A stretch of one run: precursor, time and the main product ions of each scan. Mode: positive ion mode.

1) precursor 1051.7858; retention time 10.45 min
+++ (above 33% of base peak): 195.035, 1051.778
++ (8-33%): 603.532
+ (below 8%): 116.969, 625.525, 629.562, 649.511, 651.524, 651.549, 653.546, 905.750, 906.755, 933.775

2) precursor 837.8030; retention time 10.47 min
+++ (above 33% of base peak): 537.485, 538.490, 563.501, 564.505, 578.521
++ (8-33%): 550.487, 551.501, 552.505, 577.516, 592.537
+ (below 8%): 313.272, 535.472, 536.479, 549.485, 565.520, 566.522, 591.534, 820.756

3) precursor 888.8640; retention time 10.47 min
+++ (above 33% of base peak): 589.518, 591.533, 601.517, 603.533
++ (8-33%): 871.771
+ (below 8%): 265.251, 339.289, 575.501, 615.533, 885.989

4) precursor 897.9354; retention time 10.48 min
+++ (above 33% of base peak): 589.518, 591.536, 601.516
++ (8-33%): 264.269, 575.503, 603.531, 871.781, 880.755
+ (below 8%): 265.271, 287.236, 600.498, 603.551, 606.619, 616.624, 617.568, 617.631, 629.542, 894.895

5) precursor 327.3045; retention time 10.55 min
+++ (above 33% of base peak): 327.304
++ (8-33%): 173.139
+ (below 8%): 109.104, 119.090, 131.086, 137.134, 215.019, 224.972, 243.208, 266.988

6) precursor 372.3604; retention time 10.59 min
+++ (above 33% of base peak): 195.036, 372.362
++ (8-33%): 97.095, 116.966, 119.088, 133.100, 135.121, 148.122, 149.128, 161.130, 196.043, 311.996, 330.008
+ (below 8%): 117.973, 131.084, 145.099, 147.119, 328.998

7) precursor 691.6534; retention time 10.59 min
+++ (above 33% of base peak): 369.351, 370.355
+ (below 8%): 135.117, 147.117, 161.133, 243.212

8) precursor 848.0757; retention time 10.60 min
+++ (above 33% of base peak): 243.205, 369.351, 370.351, 590.623
++ (8-33%): 133.102, 148.119, 215.183, 234.228, 565.507, 576.497, 577.514
+ (below 8%): 119.089

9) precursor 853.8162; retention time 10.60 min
+++ (above 33% of base peak): 552.503, 553.507, 554.512, 578.521, 579.524, 580.529
++ (8-33%): 551.498, 577.517, 608.566
+ (below 8%): 523.466, 524.473, 550.483, 577.712, 581.541, 607.565

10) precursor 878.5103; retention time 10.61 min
+++ (above 33% of base peak): 577.516, 578.521, 579.525, 603.531, 604.536
++ (8-33%): 575.502, 605.541
+ (below 8%): 239.234, 265.252, 266.257, 313.272, 339.288, 576.504, 580.534, 606.553, 860.775, 876.793

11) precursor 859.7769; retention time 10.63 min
+++ (above 33% of base peak): 577.521, 859.766
++ (8-33%): 603.531
+ (below 8%): 205.197, 247.239, 265.251, 303.223, 313.272, 339.282, 369.356, 529.488, 575.495, 575.527, 579.534, 579.552, 671.576, 841.748, 841.774

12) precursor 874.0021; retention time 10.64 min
+++ (above 33% of base peak): 576.501, 591.534, 600.507, 603.534, 870.755
++ (8-33%): 573.497, 574.486, 575.498, 575.516, 576.532, 577.529, 578.519, 599.495, 602.515, 838.749, 855.709, 855.773, 856.739

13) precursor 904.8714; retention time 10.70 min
+++ (above 33% of base peak): 603.528, 604.536, 605.542, 607.559
++ (8-33%): 575.501, 602.520, 606.553, 631.562, 887.795
+ (below 8%): 339.290, 340.294, 577.516, 578.519, 579.527, 601.515, 630.553, 633.579, 886.887

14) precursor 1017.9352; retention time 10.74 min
+++ (above 33% of base peak): 369.350, 1017.932
+ (below 8%): 147.118, 161.131, 189.161, 215.179, 243.211, 259.241, 273.258, 371.765, 449.410, 649.591, 672.588, 737.694, 957.739, 959.797, 999.840, 1001.786

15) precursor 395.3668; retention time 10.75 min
+++ (above 33% of base peak): 201.044, 395.363
++ (8-33%): 98.943, 140.988, 159.114, 311.276
+ (below 8%): 147.119, 161.127, 199.145, 201.163, 232.982, 233.992, 297.261

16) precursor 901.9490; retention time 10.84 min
+++ (above 33% of base peak): 579.530
++ (8-33%): 602.524
+ (below 8%): 253.250, 577.688, 577.726, 593.541, 601.516, 603.524, 604.536, 866.816, 884.777

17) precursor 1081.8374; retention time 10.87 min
+++ (above 33% of base peak): 195.035
++ (8-33%): 601.501, 646.578, 755.490, 829.520, 945.783, 986.752, 986.784, 1004.771, 1021.755, 1051.669, 1080.086
+ (below 8%): 184.090, 871.831, 938.823, 991.664, 991.700

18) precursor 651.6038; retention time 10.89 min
+++ (above 33% of base peak): 651.602
++ (8-33%): 363.325, 369.352
+ (below 8%): 81.072, 161.132, 179.174, 193.199, 201.166, 203.178, 205.193, 215.184, 219.210, 243.208, 259.245, 287.265, 301.290, 375.322, 389.338

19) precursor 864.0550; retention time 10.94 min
+++ (above 33% of base peak): 563.537, 564.541, 589.553, 590.558
++ (8-33%): 566.555, 577.520, 578.520, 846.800
+ (below 8%): 561.522, 562.527, 562.770, 564.586, 575.492, 576.507, 591.573, 592.561, 603.534, 604.530

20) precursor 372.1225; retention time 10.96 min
+++ (above 33% of base peak): 116.969, 117.973, 195.036, 196.038, 330.013
++ (8-33%): 163.145, 184.856, 205.190, 232.982, 267.998, 268.945, 296.007, 310.993, 311.996
+ (below 8%): 150.138, 152.987, 162.138, 251.963

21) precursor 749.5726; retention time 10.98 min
+++ (above 33% of base peak): 369.353, 749.571
++ (8-33%): 321.214, 381.227
+ (below 8%): 147.119, 161.131, 189.164, 233.227

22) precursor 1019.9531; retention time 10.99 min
+++ (above 33% of base peak): 369.352, 1019.946
++ (8-33%): 737.699, 937.821
+ (below 8%): 135.115, 147.120, 161.133, 189.179, 673.614, 674.616, 685.617, 697.619, 698.618, 937.873, 961.802, 978.746, 1001.828, 1002.860

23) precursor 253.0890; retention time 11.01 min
+++ (above 33% of base peak): 59.065, 116.969, 195.036
++ (8-33%): 253.089
+ (below 8%): 88.938, 114.953, 134.979, 152.990

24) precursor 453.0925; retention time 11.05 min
+++ (above 33% of base peak): 217.021, 259.064
++ (8-33%): 453.093

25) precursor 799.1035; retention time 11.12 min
+++ (above 33% of base peak): 217.018, 411.046
++ (8-33%): 605.073, 799.101
+ (below 8%): 393.039, 587.057

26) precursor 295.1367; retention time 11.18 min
+++ (above 33% of base peak): 116.969, 195.036, 237.082
+ (below 8%): 134.979, 152.989

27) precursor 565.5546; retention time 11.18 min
+++ (above 33% of base peak): 565.554
++ (8-33%): 195.036, 371.053
+ (below 8%): 57.075, 71.090, 81.068, 85.103, 116.969, 127.146, 329.007, 335.219, 371.172, 371.242

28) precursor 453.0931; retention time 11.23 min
+++ (above 33% of base peak): 217.017, 259.065, 453.091
+ (below 8%): 156.958, 235.023, 350.873

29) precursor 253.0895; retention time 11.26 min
+++ (above 33% of base peak): 59.064, 116.969, 195.036
++ (8-33%): 253.088
+ (below 8%): 88.938, 114.953, 134.979, 152.989

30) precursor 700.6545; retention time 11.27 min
+++ (above 33% of base peak): 602.518, 659.626
++ (8-33%): 291.288, 369.348, 580.528, 580.547, 700.645
+ (below 8%): 120.967, 195.038, 448.261, 602.547, 677.639

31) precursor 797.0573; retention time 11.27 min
+++ (above 33% of base peak): 603.028, 797.055
++ (8-33%): 427.009
+ (below 8%): 324.912, 411.047, 500.927, 516.914, 523.465, 551.501, 561.002, 621.032

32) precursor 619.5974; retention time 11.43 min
+++ (above 33% of base peak): 619.601
+ (below 8%): 57.081, 71.089, 195.037, 339.254, 617.630, 617.650

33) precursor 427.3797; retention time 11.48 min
+++ (above 33% of base peak): 217.017, 233.007, 233.082
++ (8-33%): 185.116, 185.124, 232.987, 233.062, 233.114, 238.995, 324.902, 344.978, 345.009, 369.034
+ (below 8%): 130.909, 233.024

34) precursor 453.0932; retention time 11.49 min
+++ (above 33% of base peak): 217.018, 259.065
++ (8-33%): 453.091

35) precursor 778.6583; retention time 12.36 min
+++ (above 33% of base peak): 473.328, 743.618, 778.657
++ (8-33%): 221.048, 725.608, 761.634
+ (below 8%): 193.016, 237.041, 461.292, 491.340, 701.573, 713.574, 719.468, 731.586

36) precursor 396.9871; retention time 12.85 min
+++ (above 33% of base peak): 314.984, 396.991
++ (8-33%): 225.254, 239.003
+ (below 8%): 128.959, 227.101, 238.992, 256.983, 277.049

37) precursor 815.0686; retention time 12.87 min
+++ (above 33% of base peak): 427.011, 603.029, 621.039, 797.058, 815.065
+ (below 8%): 324.908, 445.022, 518.940

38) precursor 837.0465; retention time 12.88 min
+++ (above 33% of base peak): 448.994, 643.021, 819.038
++ (8-33%): 393.031, 624.978, 627.001
+ (below 8%): 707.942, 713.915, 776.839, 818.885, 837.053

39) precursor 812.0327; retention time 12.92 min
+++ (above 33% of base peak): 618.004
++ (8-33%): 441.986, 812.032
+ (below 8%): 339.887, 515.901, 531.890, 575.958

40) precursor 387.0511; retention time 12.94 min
+++ (above 33% of base peak): 195.036
++ (8-33%): 116.968, 193.019, 369.037, 387.048
+ (below 8%): 114.954, 128.968, 132.962, 134.979, 152.991, 157.000, 193.055, 225.256, 369.070

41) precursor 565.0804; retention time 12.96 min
+++ (above 33% of base peak): 371.054
++ (8-33%): 195.036, 329.007, 565.081
+ (below 8%): 268.951, 310.997

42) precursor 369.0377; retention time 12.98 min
+++ (above 33% of base peak): 369.041
++ (8-33%): 116.968, 193.021, 195.035, 326.996
+ (below 8%): 116.979, 128.968, 157.000, 206.878

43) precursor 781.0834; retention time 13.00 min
+++ (above 33% of base peak): 587.048, 781.083
++ (8-33%): 502.963
+ (below 8%): 400.853, 411.035, 484.958

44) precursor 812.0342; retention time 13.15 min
+++ (above 33% of base peak): 618.002, 812.034
++ (8-33%): 441.983, 575.958
+ (below 8%): 515.896, 793.774

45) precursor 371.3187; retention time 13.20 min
+++ (above 33% of base peak): 116.969, 195.036, 329.007
++ (8-33%): 268.949, 310.997
+ (below 8%): 118.984, 134.979, 152.989, 159.014, 184.855, 252.955, 295.002, 353.045

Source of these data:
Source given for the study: Homo sapiens/Rattus norvegicus
Sample: method: QTOF positive mode
Study: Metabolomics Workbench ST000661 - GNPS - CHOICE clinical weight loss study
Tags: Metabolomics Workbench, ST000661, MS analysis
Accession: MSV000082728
